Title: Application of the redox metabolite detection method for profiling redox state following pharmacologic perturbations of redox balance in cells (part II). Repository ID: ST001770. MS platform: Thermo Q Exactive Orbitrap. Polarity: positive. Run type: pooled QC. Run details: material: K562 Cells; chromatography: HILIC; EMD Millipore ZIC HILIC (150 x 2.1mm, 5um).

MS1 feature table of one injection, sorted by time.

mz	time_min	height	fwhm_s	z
184.066	10.55	4.0e5	13	-
492.008	10.55	2.5e5	15	-
231.011	10.55	2.2e5	11	-
287.052	10.55	1.2e5	11	-
244.190	10.55	1.1e5	207	-
285.199	10.55	7.9e4	24	-
148.080	10.55	7.1e4	17	-
139.098	10.55	6.9e4	30	-
448.362	10.55	6.1e4	30	-
399.346	10.55	5.9e4	13	-
124.087	10.58	1.1e6	43	-
338.076	10.58	5.1e5	11	-
253.008	10.58	3.9e5	20	-
97.028	10.58	1.8e5	17	-
357.933	10.58	1.6e5	19	-
213.015	10.58	1.3e5	15	-
237.107	10.58	1.2e5	17	-
304.247	10.58	1.1e5	235	-
235.169	10.58	1.0e5	196	-
421.334	10.58	9.8e4	198	-
139.123	10.58	9.0e4	124	-
254.086	10.58	8.8e4	19	-
117.091	10.58	6.7e4	11	-
310.112	10.58	6.5e4	13	-
400.243	10.58	6.3e4	20	-
219.195	10.58	6.0e4	13	-
198.127	10.58	5.9e4	20	-
169.133	10.58	5.7e4	24	-
220.117	10.58	5.4e4	20	-
532.384	10.58	5.3e4	17	-
166.107	10.58	4.9e4	15	-
111.055	10.58	4.8e4	11	-
142.948	10.62	5.6e5	24	-
221.076	10.62	4.3e5	20	-
436.865	10.62	4.1e5	19	-
190.107	10.62	4.0e5	202	-
475.094	10.62	3.4e5	17	-
243.097	10.62	2.3e5	13	-
261.107	10.62	2.3e5	15	-
262.906	10.62	1.9e5	19	-
276.083	10.62	1.7e5	9	-
168.065	10.62	1.6e5	15	-
358.875	10.62	1.5e5	19	-
260.052	10.62	1.2e5	19	-
218.984	10.62	1.1e5	15	-
458.847	10.62	9.8e4	19	-
428.275	10.62	9.3e4	30	-
482.805	10.62	8.3e4	15	-
373.910	10.62	7.4e4	11	-
314.074	10.62	6.8e4	9	-
550.820	10.62	6.6e4	11	-
158.081	10.62	6.0e4	22	-
172.097	10.62	5.7e4	11	-
172.133	10.62	5.5e4	20	-
220.133	10.62	5.5e4	22	-
215.094	10.62	4.9e4	9	-
416.860	10.65	9.9e5	15	1
438.841	10.65	9.2e5	15	-
138.055	10.65	5.7e5	13	-
430.861	10.65	4.6e5	22	-
336.893	10.65	3.7e5	15	-
460.823	10.65	3.3e5	15	-
176.961	10.65	3.2e5	13	-
218.124	10.65	3.2e5	15	-
203.006	10.65	3.0e5	17	-
209.059	10.65	2.8e5	17	-
288.083	10.65	2.0e5	9	-
212.032	10.65	2.0e5	15	-
256.927	10.65	1.7e5	19	-
240.924	10.65	1.7e5	19	-
433.886	10.65	1.2e5	15	-
290.123	10.65	1.1e5	46	-
305.000	10.65	9.8e4	19	-
300.983	10.65	9.4e4	9	-
278.063	10.65	9.1e4	15	-
332.884	10.65	9.1e4	19	-
259.956	10.65	8.7e4	11	-
177.957	10.65	8.2e4	13	-
204.050	10.65	7.1e4	11	-
306.094	10.69	3.0e5	24	-
382.958	10.69	6.6e4	13	-
131.162	10.69	6.4e4	17	-
476.097	10.69	6.3e4	13	-
136.931	10.69	6.0e4	13	-
245.056	10.73	9.7e5	13	1
357.055	10.73	3.6e5	11	-
196.961	10.73	2.6e5	15	-
638.926	10.73	1.6e5	11	-
207.005	10.73	1.6e5	13	-
950.930	10.73	1.2e5	19	-
267.038	10.73	9.8e4	11	-
660.908	10.73	9.5e4	13	-
120.966	10.73	9.2e4	17	-
440.997	10.73	8.3e4	9	-
260.196	10.73	8.0e4	13	-
290.145	10.73	7.5e4	9	-
141.018	10.73	7.3e4	28	-
160.042	10.73	7.1e4	19	-
404.940	10.73	6.9e4	13	-
265.008	10.73	6.2e4	9	-
414.883	10.76	8.6e5	22	1
109.028	10.76	4.7e5	17	-
184.065	10.76	4.1e5	15	-
271.041	10.76	2.5e5	15	-
174.039	10.76	2.4e5	63	-
482.996	10.76	2.2e5	19	-
134.027	10.76	2.1e5	13	-
233.113	10.76	1.6e5	11	-
368.063	10.76	1.4e5	37	-
278.994	10.76	1.2e5	13	-
602.941	10.76	1.1e5	13	-
700.918	10.76	1.1e5	13	-
667.120	10.76	9.8e4	15	-
376.970	10.76	9.1e4	11	-
125.090	10.76	9.0e4	192	-
139.050	10.76	8.8e4	224	-
224.072	10.76	8.7e4	9	-
214.047	10.76	7.3e4	17	-
248.087	10.80	8.1e5	17	1
184.048	10.80	7.0e5	13	-
120.065	10.80	5.5e5	17	-
184.082	10.80	4.1e5	28	-
171.005	10.80	3.8e5	13	-
192.987	10.80	3.0e5	13	-
192.050	10.80	3.0e5	46	-
210.061	10.80	2.6e5	39	-
244.066	10.80	2.1e5	15	-
500.022	10.80	2.1e5	19	-
145.049	10.80	2.0e5	22	-
172.116	10.80	1.9e5	211	-
504.964	10.80	1.6e5	15	-
452.843	10.80	1.5e5	19	-
81.033	10.80	1.4e5	9	-
478.959	10.80	1.3e5	15	-
402.977	10.80	1.2e5	17	-
528.838	10.80	1.1e5	17	-
156.042	10.80	1.0e5	13	-
400.900	10.80	9.4e4	13	-
88.021	10.80	9.0e4	11	-
231.061	10.80	8.3e4	15	-
456.839	10.80	6.2e4	9	-
181.070	10.83	1.1e6	11	-
261.036	10.83	8.8e5	11	-
277.055	10.83	3.0e5	11	-
225.015	10.83	3.0e5	13	-
133.061	10.83	2.8e5	13	-
389.131	10.83	2.7e5	15	-
346.040	10.83	1.8e5	9	-
127.039	10.83	1.8e5	17	-
398.993	10.83	1.7e5	11	-
194.117	10.83	1.7e5	235	-
746.096	10.83	1.6e5	11	-
163.060	10.83	1.5e5	9	-
854.120	10.83	1.5e5	15	-
260.043	10.83	1.5e5	15	-
233.026	10.83	1.4e5	13	-
240.142	10.83	1.4e5	237	-
512.947	10.83	1.4e5	9	-
180.086	10.83	1.3e5	117	-
414.970	10.83	1.2e5	9	-
298.992	10.83	1.2e5	13	-
496.970	10.83	1.2e5	9	-
301.016	10.83	1.2e5	13	-
295.149	10.83	1.1e5	15	-
274.040	10.83	1.1e5	15	-
280.103	10.83	6.3e4	30	-
266.108	10.83	5.9e4	9	-
316.993	10.83	5.8e4	11	-
113.107	10.83	5.5e4	28	-
174.127	10.83	5.4e4	26	-
250.188	10.83	5.2e4	9	-
189.051	10.83	5.0e4	9	-
360.139	10.87	7.2e5	15	1
313.029	10.87	6.4e5	13	-
324.058	10.87	5.9e5	13	-
132.065	10.87	3.5e5	65	-
231.011	10.87	2.7e5	15	-
230.042	10.87	2.7e5	13	-
299.037	10.87	2.6e5	11	-
219.005	10.87	2.2e5	11	-
237.015	10.87	2.0e5	13	-
247.047	10.87	2.0e5	17	-
226.128	10.87	1.8e5	17	-
190.034	10.87	1.3e5	26	-
112.050	10.87	1.2e5	13	-
337.030	10.87	1.1e5	11	-
329.073	10.87	1.1e5	9	-
950.817	10.87	1.1e5	11	-
294.081	10.87	1.0e5	11	-
205.154	10.87	1.0e5	9	-
172.152	10.87	9.1e4	231	-
414.005	10.87	9.1e4	157	-
232.042	10.87	8.9e4	9	-
414.059	10.87	7.5e4	15	-
74.060	10.87	7.4e4	124	-
150.055	10.87	6.9e4	13	-
262.139	10.87	6.6e4	9	-
322.112	10.91	2.3e5	17	-
309.045	10.91	1.9e5	15	-
86.060	10.91	1.5e5	32	-
346.124	10.91	1.4e5	19	-
276.154	10.91	1.2e5	11	-
318.081	10.91	1.1e5	11	-
125.036	10.91	1.1e5	111	-
86.096	10.91	7.8e4	61	-
215.094	10.91	7.2e4	39	-
148.080	10.91	6.3e4	59	-
710.034	10.94	8.2e5	11	1
205.081	10.94	5.7e5	15	-
747.906	10.94	2.9e5	13	1
741.902	10.94	2.4e5	13	-
336.104	10.94	1.3e5	13	-
213.094	10.94	1.1e5	50	-
553.060	10.94	1.0e5	24	-
291.047	10.94	7.6e4	11	-
177.957	10.94	7.4e4	65	-
538.162	10.94	7.2e4	15	-
187.071	10.94	6.9e4	9	-
253.102	10.94	5.2e4	9	-
226.180	10.98	1.9e5	200	-
400.243	10.98	8.2e4	120	-
269.052	10.98	7.4e4	13	-
399.346	10.98	5.8e4	24	-
434.333	10.98	5.6e4	9	-
347.166	10.98	5.5e4	9	-
397.164	11.01	1.1e6	30	1
214.090	11.01	9.6e5	52	-
546.998	11.01	7.6e5	17	1
545.949	11.01	4.4e5	17	-
551.951	11.01	2.7e5	24	1
97.991	11.01	2.1e5	19	-
794.057	11.01	2.0e5	13	-
228.195	11.01	1.9e5	237	-
643.925	11.01	1.7e5	22	-
212.084	11.01	1.6e5	35	-
146.980	11.01	1.4e5	165	-
359.084	11.01	1.3e5	13	-
816.027	11.01	1.1e5	11	-
120.055	11.01	6.9e4	17	-
126.999	11.01	6.4e4	9	-
788.612	11.01	6.0e4	11	-
139.018	11.01	5.9e4	17	-
200.183	11.01	5.3e4	11	-
620.435	11.01	4.8e4	9	-
192.138	11.01	4.8e4	9	-
262.050	11.05	3.4e5	33	-
586.975	11.05	2.0e5	15	-
567.968	11.05	1.1e5	19	-
491.089	11.05	7.8e4	15	-
100.075	11.05	7.7e4	43	-
186.016	11.05	6.6e4	9	-
360.149	11.05	6.4e4	13	-
177.113	11.05	5.7e4	24	-
169.122	11.05	5.6e4	9	-
179.990	11.05	5.2e4	11	-
176.037	11.09	4.5e5	15	-
912.003	11.09	3.2e5	13	1
97.028	11.09	2.2e5	15	-
298.114	11.09	2.0e5	13	-
307.032	11.09	8.9e4	11	-
158.027	11.09	7.6e4	9	-
573.999	11.09	6.8e4	13	-
567.061	11.12	3.9e5	15	1
508.017	11.12	2.3e5	11	-
737.993	11.12	1.9e5	15	1
274.014	11.12	1.9e5	15	-
809.009	11.12	1.8e5	15	-
649.929	11.12	1.3e5	24	-
274.971	11.12	1.2e5	13	-
281.099	11.12	1.0e5	26	-
292.981	11.12	8.6e4	15	-
431.384	11.12	8.6e4	102	-
195.977	11.12	8.1e4	15	-
448.363	11.12	8.0e4	98	-
684.200	11.12	6.0e4	13	-
430.040	11.12	5.6e4	9	-
753.969	11.12	4.8e4	13	-
589.044	11.16	6.2e5	15	1
226.055	11.16	2.6e5	20	-
426.990	11.16	1.6e5	17	-
428.275	11.16	1.2e5	98	-
366.096	11.16	1.1e5	9	-
319.113	11.16	1.1e5	13	-
237.196	11.16	1.1e5	233	-
266.088	11.16	9.9e4	28	-
254.086	11.16	9.2e4	28	-
502.986	11.16	8.6e4	9	-
237.107	11.16	7.8e4	39	-
220.133	11.16	7.5e4	92	-
309.165	11.16	6.9e4	11	-
933.975	11.16	6.7e4	9	-
319.160	11.16	6.5e4	9	-
384.402	11.16	5.9e4	11	-
447.347	11.16	5.3e4	13	-
247.093	11.16	5.2e4	15	-
300.107	11.20	7.7e5	13	1
191.066	11.20	5.6e5	13	-
138.055	11.20	2.3e5	15	-
538.083	11.20	2.2e5	15	-
372.544	11.20	2.2e5	17	-
611.024	11.20	1.3e5	11	-
122.096	11.20	1.2e5	165	-
253.102	11.20	7.6e4	44	-
178.950	11.20	6.7e4	13	-
251.185	11.20	6.4e4	150	-
150.026	11.20	5.8e4	61	-
190.034	11.20	5.7e4	15	-
308.090	11.20	5.6e4	32	-
128.070	11.20	5.4e4	13	-
285.183	11.20	5.0e4	9	-
303.047	11.23	9.4e5	20	1
188.175	11.23	9.0e5	74	-
744.081	11.23	5.3e5	15	1
123.055	11.23	5.1e5	89	-
343.039	11.23	2.1e5	13	-
364.064	11.23	2.1e5	13	-
184.082	11.23	1.7e5	20	-
282.096	11.23	1.7e5	13	-
172.060	11.23	1.0e5	13	-
321.057	11.23	8.9e4	9	-
366.115	11.23	6.7e4	13	-
174.127	11.23	6.5e4	177	-
120.044	11.23	6.4e4	13	-
172.097	11.23	5.2e4	35	-
749.904	11.23	5.0e4	15	-
233.124	11.27	2.3e5	17	-
768.031	11.27	1.6e5	13	-
790.004	11.27	1.6e5	15	-
334.124	11.27	1.1e5	11	-
90.091	11.27	8.8e4	43	-
665.038	11.27	8.4e4	11	-
155.106	11.27	6.2e4	146	-
227.175	11.27	6.2e4	57	-
332.330	11.27	5.2e4	41	-
261.036	11.30	8.9e5	15	1
177.050	11.30	4.7e5	11	-
306.094	11.30	2.4e5	15	-
177.127	11.30	2.0e5	248	-
333.057	11.30	2.0e5	24	-
134.045	11.30	1.9e5	13	-
189.179	11.30	9.9e4	72	-
488.163	11.30	9.0e4	11	-
373.049	11.30	8.2e4	24	-
298.992	11.30	8.2e4	11	-
291.639	11.30	7.7e4	52	-
887.976	11.30	7.2e4	9	-
786.597	11.30	7.2e4	41	-
159.040	11.30	6.6e4	9	-
351.068	11.30	6.4e4	20	-
219.195	11.30	6.4e4	70	-
127.039	11.34	1.1e6	13	1
243.026	11.34	8.8e5	13	-
130.159	11.34	7.6e5	246	-
207.005	11.34	6.0e5	13	-
631.169	11.34	4.8e5	9	1
278.063	11.34	4.6e5	13	-
408.160	11.34	3.7e5	13	1
287.087	11.34	3.1e5	13	-
449.076	11.34	2.8e5	15	-
521.066	11.34	2.8e5	9	-
343.053	11.34	2.8e5	13	-
378.186	11.34	2.1e5	13	-
543.049	11.34	1.7e5	9	-
199.032	11.34	1.5e5	13	-
587.109	11.34	1.4e5	9	-
158.045	11.34	1.4e5	13	-
362.118	11.34	1.3e5	13	-
109.028	11.34	8.4e4	11	-
88.039	11.34	7.3e4	9	-
269.076	11.34	6.7e4	9	-
241.081	11.34	6.6e4	11	-
113.107	11.34	6.4e4	61	-
222.108	11.34	5.9e4	9	-
298.052	11.34	5.7e4	9	-
287.221	11.34	5.3e4	22	-
124.087	11.38	1.0e6	360	-
294.053	11.38	1.3e5	120	-
402.977	11.38	1.2e5	15	-
538.164	11.38	8.8e4	26	-
475.203	11.38	7.4e4	13	-
372.065	11.38	5.5e4	24	-
117.091	11.38	5.0e4	33	-
300.201	11.38	4.9e4	17	-
261.242	11.38	4.7e4	31	-
484.276	11.41	8.8e5	17	1
187.000	11.41	8.5e5	20	-
140.995	11.41	3.2e5	20	-
370.073	11.41	2.8e5	13	-
243.073	11.41	2.0e5	28	-
391.043	11.41	1.5e5	13	-
208.169	11.41	1.1e5	233	-
260.052	11.41	1.1e5	11	-
203.183	11.41	9.6e4	185	-
183.078	11.41	9.5e4	226	-
373.552	11.41	8.4e4	11	-
464.373	11.41	8.3e4	98	-
358.233	11.41	8.0e4	94	-
131.162	11.41	7.6e4	111	-
198.127	11.41	5.7e4	30	-
171.100	11.41	5.5e4	100	-
